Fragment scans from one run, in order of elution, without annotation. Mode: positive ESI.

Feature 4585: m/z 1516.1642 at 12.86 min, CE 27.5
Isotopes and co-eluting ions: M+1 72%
140.766: 30
181.921: 27
184.074: 1000
190.498: 34
233.488: 28
399.667: 32
561.121: 33
704.607: 28
788.616: 47

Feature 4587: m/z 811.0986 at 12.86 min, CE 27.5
71.086: 20
83.086: 25
86.097: 323
91.952: 70
95.086: 39
109.102: 29
146.982: 1000
184.074: 736
467.253: 42
605.552: 170
606.555: 28
627.534: 333
628.534: 59
751.528: 76

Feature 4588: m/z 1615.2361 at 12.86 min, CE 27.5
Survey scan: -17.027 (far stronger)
125.000: 31
141.853: 22
146.982: 27
155.437: 22
162.956: 64
184.074: 1000
185.077: 39
250.043: 25
364.862: 28
374.543: 31
458.551: 35
524.830: 42
558.999: 32
637.225: 33

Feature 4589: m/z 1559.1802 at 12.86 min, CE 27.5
125.000: 27
184.074: 1000
185.076: 65
304.211: 23
399.880: 22
624.950: 28
637.088: 25
717.450: 27
789.622: 56
803.317: 26
1283.918: 31

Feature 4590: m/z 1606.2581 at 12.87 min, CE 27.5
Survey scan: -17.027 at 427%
146.982: 60
155.068: 38
184.074: 1000
185.076: 157
186.078: 60
198.091: 47
198.231: 41
212.086: 43
264.344: 62
388.997: 50
504.349: 70
519.022: 62
605.550: 72
627.537: 149
655.779: 57
751.530: 95
752.539: 58
810.599: 60

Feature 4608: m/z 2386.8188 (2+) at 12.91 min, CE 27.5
605.552: 126
606.555: 24
627.534: 463
628.537: 97
751.527: 478
752.530: 100
802.633: 47
810.601: 1000
811.604: 226
812.608: 26
1598.211: 118
1599.205: 50

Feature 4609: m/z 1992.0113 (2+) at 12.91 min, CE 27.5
467.253: 23
605.552: 157
606.555: 38
627.534: 556
628.538: 153
751.527: 560
752.530: 154
802.633: 32
810.601: 1000
811.604: 314
812.608: 34
1598.214: 77
1599.208: 44

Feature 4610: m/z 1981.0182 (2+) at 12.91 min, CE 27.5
467.254: 22
504.346: 21
605.555: 126
606.555: 35
627.534: 477
628.539: 127
751.527: 534
752.531: 167
788.619: 449
789.621: 135
802.635: 59
803.643: 22
810.601: 1000
811.603: 318
812.611: 58
1576.211: 80
1577.239: 59
1598.222: 94
1599.221: 64
2836.903: 20

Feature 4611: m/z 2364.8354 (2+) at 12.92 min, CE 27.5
363.318: 27
402.005: 22
724.237: 28
758.498: 30
788.620: 1000
789.620: 272
789.746: 24
802.640: 71
810.604: 44
811.616: 32
1378.242: 29
1378.580: 29
1576.235: 307
1577.230: 182

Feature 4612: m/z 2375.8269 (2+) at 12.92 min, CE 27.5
605.552: 131
606.560: 47
627.535: 344
628.537: 142
751.527: 430
752.529: 131
753.533: 25
788.619: 400
789.619: 99
802.634: 40
810.601: 1000
811.602: 319
812.610: 77
933.621: 30
1094.446: 32
1576.233: 69
1577.235: 61
1598.204: 138
1599.222: 109
1656.187: 33
1705.850: 28
3823.224: 38

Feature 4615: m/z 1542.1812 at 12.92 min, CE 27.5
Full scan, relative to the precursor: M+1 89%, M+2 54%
125.000: 51
184.074: 1000
788.614: 34

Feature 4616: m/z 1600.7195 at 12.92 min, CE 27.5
125.000: 31
146.982: 195
184.074: 1000
185.077: 47
198.089: 35
605.550: 39
606.556: 53
607.559: 21
627.534: 115
628.537: 155
629.541: 65
751.528: 72
752.530: 90
753.533: 43
810.602: 61
811.603: 85
812.608: 55

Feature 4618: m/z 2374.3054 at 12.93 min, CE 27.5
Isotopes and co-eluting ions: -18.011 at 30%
164.418: 42
170.635: 44
184.074: 1000
198.090: 108
217.745: 46
275.907: 52
492.345: 61
605.552: 210
627.535: 487
628.537: 170
722.367: 74
751.532: 393
752.533: 129
810.603: 537
811.609: 250
850.080: 67

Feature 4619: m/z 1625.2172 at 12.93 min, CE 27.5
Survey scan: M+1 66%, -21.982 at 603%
146.983: 288
146.992: 41
147.333: 49
160.695: 44
180.517: 46
184.074: 1000
185.078: 65
232.014: 47
267.965: 55
309.442: 68
506.362: 73
529.049: 71
605.552: 81
627.535: 144
653.550: 148
751.531: 86
810.596: 128
811.600: 96
836.609: 88
1085.922: 74
1093.160: 68
1390.958: 90

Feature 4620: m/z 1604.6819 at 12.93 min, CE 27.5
125.000: 26
184.074: 1000
185.078: 136
186.078: 26
198.090: 61
504.346: 108
505.351: 35
506.359: 56
507.367: 31
605.554: 27
842.543: 35
1210.387: 27

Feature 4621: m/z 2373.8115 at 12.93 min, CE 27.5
172.766: 74
184.074: 1000
198.089: 133
198.319: 80
211.960: 69
402.608: 108
605.552: 233
627.533: 548
628.539: 265
751.533: 500
752.532: 386
788.615: 161
810.599: 762
811.604: 351
2251.979: 130

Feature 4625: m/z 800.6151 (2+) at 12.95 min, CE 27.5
184.074: 1000

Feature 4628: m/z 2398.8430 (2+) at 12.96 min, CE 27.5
467.254: 26
605.551: 117
606.557: 27
627.535: 468
628.536: 150
650.588: 140
651.597: 27
751.528: 489
752.533: 146
774.581: 167
775.583: 52
802.635: 42
810.601: 1000
811.603: 336
812.611: 51
833.654: 152
834.661: 82
1598.226: 70
1599.218: 75
1622.252: 23
2785.738: 21

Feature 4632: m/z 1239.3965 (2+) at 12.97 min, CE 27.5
184.074: 46
249.271: 52
278.080: 44
300.861: 49
379.188: 59
504.348: 76
507.129: 109
601.451: 63
605.549: 320
606.557: 178
627.534: 834
628.537: 504
629.546: 88
706.969: 71
751.526: 786
752.533: 404
810.601: 1000
811.604: 696
812.610: 221
840.170: 62
1185.495: 70
1218.582: 80

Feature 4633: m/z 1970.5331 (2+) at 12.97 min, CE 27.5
272.585: 45
284.442: 44
342.997: 47
627.538: 61
692.902: 54
710.930: 60
751.527: 95
775.195: 56
788.617: 1000
789.627: 199
802.627: 104
810.598: 89
811.606: 76
892.389: 64
1576.236: 207
1577.235: 108
1598.221: 89
1743.485: 63
2110.509: 86
2197.210: 64
3447.153: 77

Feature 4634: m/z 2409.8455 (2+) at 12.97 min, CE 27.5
507.315: 70
605.554: 65
618.081: 53
627.534: 453
628.544: 138
650.585: 150
751.527: 542
752.538: 143
774.574: 250
775.584: 57
810.602: 1000
811.603: 270
833.653: 257
834.655: 76
924.663: 56
1055.169: 52
1091.470: 59
1316.380: 61
1394.455: 59
1598.223: 77
1600.984: 71
3169.673: 71

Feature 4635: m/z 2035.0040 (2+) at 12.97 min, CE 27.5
313.838: 57
372.845: 59
501.142: 65
605.552: 216
627.532: 504
628.540: 146
751.528: 522
752.533: 214
774.570: 92
810.604: 1000
811.606: 365
812.609: 133
1319.144: 74
1900.741: 80
3138.887: 87

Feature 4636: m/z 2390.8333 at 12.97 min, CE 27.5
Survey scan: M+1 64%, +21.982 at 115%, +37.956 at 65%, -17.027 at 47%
184.074: 1000
198.089: 129
605.553: 174
606.558: 175
607.556: 70
627.534: 702
628.539: 525
629.541: 155
630.544: 66
650.585: 67
751.525: 482
752.531: 330
753.537: 272
754.538: 76
810.598: 526
811.601: 447
812.601: 246
813.614: 91
1451.688: 72
1487.201: 66
1487.590: 68
1782.527: 82

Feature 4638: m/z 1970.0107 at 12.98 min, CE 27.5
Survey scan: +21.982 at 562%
146.983: 28
163.925: 20
184.074: 1000
240.173: 23
246.022: 34
308.831: 26
339.974: 28
405.508: 30
479.481: 32
627.544: 44
788.621: 100
810.596: 41
811.620: 49
904.340: 37
960.203: 34
1690.032: 40
1948.309: 43

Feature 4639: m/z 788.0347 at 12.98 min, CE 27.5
86.097: 37
184.074: 1000

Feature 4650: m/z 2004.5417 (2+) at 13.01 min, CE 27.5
467.256: 26
605.551: 128
606.557: 42
627.533: 549
628.535: 142
650.588: 288
651.591: 56
751.388: 22
751.527: 516
752.532: 157
774.579: 265
775.594: 78
810.601: 1000
811.604: 297
812.605: 34
833.655: 219
834.662: 82
1598.208: 61
1599.212: 39
2726.220: 22

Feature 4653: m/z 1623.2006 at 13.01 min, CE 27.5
146.982: 1000
184.074: 768
198.090: 190
605.557: 218
606.558: 153
627.536: 687
628.538: 518
629.543: 97
650.587: 979
651.599: 922
652.593: 263
751.525: 373
752.536: 310
774.579: 647
775.581: 543
775.820: 95
776.585: 233
810.605: 297
811.609: 210
833.654: 112
834.650: 234
835.623: 103

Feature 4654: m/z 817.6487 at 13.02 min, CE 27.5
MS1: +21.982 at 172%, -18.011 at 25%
68.897: 22
77.958: 25
86.097: 60
91.951: 214
106.129: 27
184.074: 1000
185.077: 244
186.078: 188
475.071: 23
583.255: 26

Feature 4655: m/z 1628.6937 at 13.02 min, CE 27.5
138.749: 89
146.982: 716
162.447: 86
164.485: 78
180.865: 89
184.074: 961
185.079: 109
188.647: 84
202.160: 86
330.017: 121
421.183: 107
605.552: 234
606.561: 157
627.533: 1000
628.539: 294
658.579: 152
751.530: 518
752.533: 246
810.604: 674
811.606: 344
962.698: 170

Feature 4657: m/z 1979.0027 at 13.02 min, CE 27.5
146.982: 657
154.694: 141
166.030: 134
169.058: 144
184.074: 737
198.090: 211
266.751: 153
291.362: 212
326.643: 183
446.392: 197
559.238: 208
605.553: 271
627.532: 919
628.538: 513
751.530: 839
752.538: 267
810.609: 1000
811.612: 458
1769.944: 267

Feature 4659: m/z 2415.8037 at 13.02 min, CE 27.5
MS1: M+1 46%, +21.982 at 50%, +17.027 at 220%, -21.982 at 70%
168.133: 175
184.074: 335
198.089: 200
232.366: 208
327.193: 231
627.537: 872
628.545: 339
649.991: 314
751.531: 727
752.526: 523
810.606: 1000
811.606: 482
867.084: 327
942.084: 268

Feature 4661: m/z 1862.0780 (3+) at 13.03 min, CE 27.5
605.556: 77
627.536: 428
628.540: 239
751.526: 496
752.530: 198
810.603: 1000
811.607: 414
998.115: 80
1128.562: 96
1362.815: 99
1415.792: 84
1513.943: 97
1598.218: 132

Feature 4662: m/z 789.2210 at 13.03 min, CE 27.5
86.097: 43
184.074: 1000
185.078: 58

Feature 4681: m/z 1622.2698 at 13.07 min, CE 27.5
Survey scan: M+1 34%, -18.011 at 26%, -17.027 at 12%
146.982: 537
184.074: 121
198.090: 77
247.798: 31
512.345: 41
605.554: 188
606.557: 46
627.537: 517
628.536: 211
629.550: 46
650.586: 1000
651.603: 499
751.526: 335
752.536: 129
769.133: 42
774.580: 495
775.588: 409
810.596: 295
811.606: 146
833.651: 165
834.644: 189
1426.514: 45

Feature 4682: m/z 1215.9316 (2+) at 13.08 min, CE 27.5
169.748: 20
196.666: 23
198.089: 50
322.088: 27
442.322: 30
467.254: 56
605.552: 238
606.556: 46
608.957: 35
627.534: 895
628.534: 190
650.588: 1000
651.603: 265
675.185: 41
751.529: 667
752.528: 223
774.581: 805
775.584: 240
810.602: 920
811.602: 328
833.650: 358
834.656: 149

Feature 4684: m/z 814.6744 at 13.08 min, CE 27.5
86.097: 40
184.074: 1000
185.077: 29

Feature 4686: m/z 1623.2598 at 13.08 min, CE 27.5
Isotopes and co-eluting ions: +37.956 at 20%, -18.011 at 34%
146.982: 1000
184.074: 334
198.090: 118
507.109: 139
605.555: 186
606.561: 127
627.535: 590
628.538: 379
650.588: 811
651.603: 751
652.606: 189
751.526: 392
752.535: 241
774.580: 486
775.582: 603
776.583: 217
810.602: 293
811.612: 262
812.612: 145
833.658: 151
834.650: 223
835.612: 155

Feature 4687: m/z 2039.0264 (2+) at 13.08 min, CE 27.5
462.029: 59
545.752: 53
605.554: 119
627.534: 469
628.538: 216
650.589: 186
651.597: 106
751.523: 459
752.537: 159
774.579: 215
775.587: 67
810.602: 1000
811.604: 473
833.659: 166
834.659: 110
1598.219: 79

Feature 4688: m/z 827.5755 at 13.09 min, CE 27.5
86.097: 63
91.951: 78
162.956: 74
184.074: 1000
185.078: 122

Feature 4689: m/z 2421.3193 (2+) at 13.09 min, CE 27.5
616.837: 146
627.536: 524
628.544: 206
751.530: 521
810.601: 1000
811.603: 385
1251.797: 204
1253.261: 207
4195.521: 191

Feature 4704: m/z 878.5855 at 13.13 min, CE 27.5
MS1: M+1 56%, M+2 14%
86.097: 330
91.950: 36
146.982: 1000
467.252: 33
605.552: 262
627.534: 703
751.528: 332
810.600: 287

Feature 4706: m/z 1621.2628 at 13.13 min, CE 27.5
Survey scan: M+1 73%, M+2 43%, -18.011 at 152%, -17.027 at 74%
116.952: 32
146.982: 347
150.137: 34
198.090: 63
241.482: 45
272.460: 52
286.778: 60
605.552: 132
627.536: 315
650.587: 1000
751.531: 161
752.513: 58
774.579: 637
810.607: 238
833.653: 284
856.622: 64
1182.827: 73

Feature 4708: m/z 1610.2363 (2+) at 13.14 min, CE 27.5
342.359: 88
418.054: 93
470.344: 105
605.554: 258
627.539: 619
628.545: 116
650.582: 231
751.528: 487
752.530: 163
774.580: 289
802.760: 118
810.599: 1000
811.610: 288
833.649: 150
972.050: 109
1209.538: 137
1822.413: 133
3076.592: 133

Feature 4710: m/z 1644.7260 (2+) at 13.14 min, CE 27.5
246.454: 103
331.388: 105
561.542: 127
627.532: 523
628.544: 180
650.586: 414
751.529: 479
774.580: 276
810.595: 1000
811.606: 314

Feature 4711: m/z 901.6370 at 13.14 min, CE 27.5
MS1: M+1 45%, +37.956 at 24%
86.097: 270
91.953: 282
96.098: 71
146.983: 165
172.788: 72
250.211: 78
629.091: 79
650.589: 1000
774.581: 364
833.650: 125

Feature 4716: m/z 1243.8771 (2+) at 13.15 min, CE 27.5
215.100: 479
221.601: 510
236.510: 609
247.232: 521
292.473: 531
464.542: 715
607.065: 717
751.520: 1000

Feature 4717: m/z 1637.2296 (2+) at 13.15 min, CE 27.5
282.113: 213
294.993: 212
415.709: 224
627.536: 753
751.530: 766
752.539: 340
810.597: 1000
811.602: 433
1174.471: 310

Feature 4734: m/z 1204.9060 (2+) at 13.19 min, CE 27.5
167.840: 22
198.089: 53
309.906: 31
516.227: 32
531.521: 33
605.553: 323
606.558: 95
627.533: 1000
628.537: 266
629.541: 46
751.526: 738
752.533: 229
810.602: 859
811.601: 376

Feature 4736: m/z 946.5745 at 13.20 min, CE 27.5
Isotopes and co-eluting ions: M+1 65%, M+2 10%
80.997: 52
86.097: 265
91.947: 86
91.954: 317
103.022: 58
146.982: 1000
323.100: 56
389.748: 63
426.299: 69
605.555: 286
627.533: 713
692.973: 64
751.529: 351
810.604: 369

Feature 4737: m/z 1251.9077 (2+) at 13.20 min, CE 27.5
224.795: 97
277.509: 105
386.203: 120
416.768: 105
536.949: 169
599.599: 129
605.555: 182
627.532: 866
628.543: 306
653.555: 363
654.553: 123
751.528: 634
752.534: 311
777.548: 288
810.600: 1000
811.606: 458
836.621: 569
837.614: 163
1268.629: 153
1718.617: 156

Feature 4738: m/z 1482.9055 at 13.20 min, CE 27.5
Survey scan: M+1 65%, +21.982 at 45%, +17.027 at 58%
115.029: 146
126.056: 195
138.055: 241
144.066: 174
146.982: 224
186.077: 542
204.087: 1000
262.255: 757
387.841: 177
388.326: 174
404.655: 176
583.666: 193
628.541: 205
1064.653: 183
1185.221: 191
1189.025: 180

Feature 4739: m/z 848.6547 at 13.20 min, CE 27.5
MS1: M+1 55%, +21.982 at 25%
86.097: 109
91.953: 135
104.108: 28
146.982: 152
159.145: 20
184.074: 1000
497.383: 24
657.253: 22
665.548: 142
789.538: 37

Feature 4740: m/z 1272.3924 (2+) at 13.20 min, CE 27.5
183.184: 116
216.502: 134
222.467: 127
605.552: 272
627.539: 638
653.545: 212
751.533: 651
752.534: 215
810.598: 1000
811.610: 337
836.613: 196
2210.839: 249

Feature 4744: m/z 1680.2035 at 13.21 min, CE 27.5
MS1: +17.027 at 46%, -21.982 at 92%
146.982: 780
312.422: 456
383.446: 386
388.656: 420
545.201: 464
627.535: 1000
751.532: 958
762.515: 538
810.608: 930
1492.372: 551

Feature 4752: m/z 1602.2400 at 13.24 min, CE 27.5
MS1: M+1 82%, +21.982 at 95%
125.000: 30
146.982: 26
184.074: 1000
814.642: 29

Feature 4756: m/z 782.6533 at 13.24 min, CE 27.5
86.097: 133
91.949: 44
146.982: 275
184.074: 1000
236.239: 37
264.269: 156
577.524: 33
599.488: 66

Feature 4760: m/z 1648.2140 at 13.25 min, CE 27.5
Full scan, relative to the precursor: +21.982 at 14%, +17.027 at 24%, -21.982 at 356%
146.982: 1000
159.676: 260
161.708: 333
181.611: 304
227.286: 368
253.984: 345
372.871: 361
379.353: 406
559.587: 376
599.832: 412
627.539: 696
650.585: 735
677.551: 902
774.582: 469

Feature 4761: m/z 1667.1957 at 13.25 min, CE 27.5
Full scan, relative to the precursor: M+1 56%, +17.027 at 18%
130.383: 150
146.982: 1000
155.174: 166
159.276: 229
208.191: 190
218.847: 200
264.471: 222
513.678: 282
605.557: 403
627.020: 273
627.533: 738
751.528: 587
810.604: 657
811.607: 621

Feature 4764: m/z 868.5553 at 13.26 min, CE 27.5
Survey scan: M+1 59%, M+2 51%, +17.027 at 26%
86.097: 420
91.951: 741
146.983: 1000
165.859: 141
172.909: 148
184.074: 503
605.548: 264
627.532: 665
657.550: 158
731.446: 169
736.527: 180
751.521: 417
810.595: 368
863.091: 194

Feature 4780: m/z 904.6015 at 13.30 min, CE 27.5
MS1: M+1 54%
71.073: 32
71.086: 25
86.097: 357
91.950: 64
109.102: 24
146.982: 1000
188.009: 39
493.270: 40
631.568: 225
653.550: 912
653.660: 38
777.543: 424
836.618: 270

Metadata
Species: Mus musculus
Mass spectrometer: Thermo Q Exactive Orbitrap
Study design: Mice on different diets (control, high-fat diet, linoleic acid-enriched diet) were treated with dimethyl fumarate or vehicle in an EAE model of multiple sclerosis. Plasma lipidomics tests how diet changes the response to dimethyl fumarate.
This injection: material: blood plasma; treatment: dimethyl fumarate; medium: linoleic acid-enriched diet; sample source: Plasma; diet: LA
Data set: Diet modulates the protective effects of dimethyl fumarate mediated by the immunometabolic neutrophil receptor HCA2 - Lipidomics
